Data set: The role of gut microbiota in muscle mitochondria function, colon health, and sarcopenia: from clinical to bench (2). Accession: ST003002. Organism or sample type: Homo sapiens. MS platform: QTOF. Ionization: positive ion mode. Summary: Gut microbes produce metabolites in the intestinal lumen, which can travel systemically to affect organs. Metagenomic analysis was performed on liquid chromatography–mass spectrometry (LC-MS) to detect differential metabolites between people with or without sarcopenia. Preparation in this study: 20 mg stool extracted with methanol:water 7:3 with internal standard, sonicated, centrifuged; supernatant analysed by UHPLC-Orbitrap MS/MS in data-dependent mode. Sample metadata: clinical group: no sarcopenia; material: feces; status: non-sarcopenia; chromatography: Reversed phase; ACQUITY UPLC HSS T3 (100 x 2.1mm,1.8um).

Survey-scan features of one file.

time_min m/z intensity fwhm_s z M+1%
0.70 736.9 3.6e2 2 - -
0.71 512.9 1.9e3 2 - -
0.71 334.9 1.2e3 3 - -
0.71 610.8 1.2e3 2 - -
0.71 236.9 8.1e2 3 - -
0.71 474.9 6.5e2 7 - -
0.71 514.9 5.4e2 2 - -
0.71 227.1 4.2e2 4 - -
0.71 476.9 2.9e2 2 - -
0.72 558.9 4.1e2 3 - -
0.73 378.9 1.6e3 4 - -
0.73 212.8 1.1e3 3 - -
0.73 377.9 7.7e2 5 - -
0.73 196.9 4.8e2 4 - -
0.74 201.9 7.4e2 3 - -
0.74 292.9 6.9e2 6 - -
0.74 114.9 1.4e3 3 - -
0.74 124.0 1.2e3 2 - -
0.76 200.1 1.6e3 2 - -
0.76 188.2 1.0e3 2 - -
0.76 381.1 2.8e2 2 - -
0.77 392.9 7.1e2 4 - -
0.77 198.0 4.5e2 4 - -
0.79 332.9 1.9e3 2 - -
0.79 414.9 1.3e3 2 - -
0.79 496.9 1.2e3 2 - -
0.79 512.9 1.1e3 2 - -
0.79 480.9 6.3e2 2 - -
0.79 141.0 6.2e2 6 - -
0.79 594.9 9.7e2 2 - -
0.79 398.9 9.2e2 2 - -
0.79 382.9 4.0e2 2 - -
0.80 301.2 1.3e3 3 - -
0.80 194.0 6.2e2 2 - -
0.80 268.2 3.8e2 2 - -
0.80 214.1 3.6e2 3 - -
0.81 187.1 1.8e3 3 - -
0.81 107.1 8.2e2 3 - -
0.82 303.1 1.7e3 2 1 26
0.82 124.0 7.4e2 3 - -
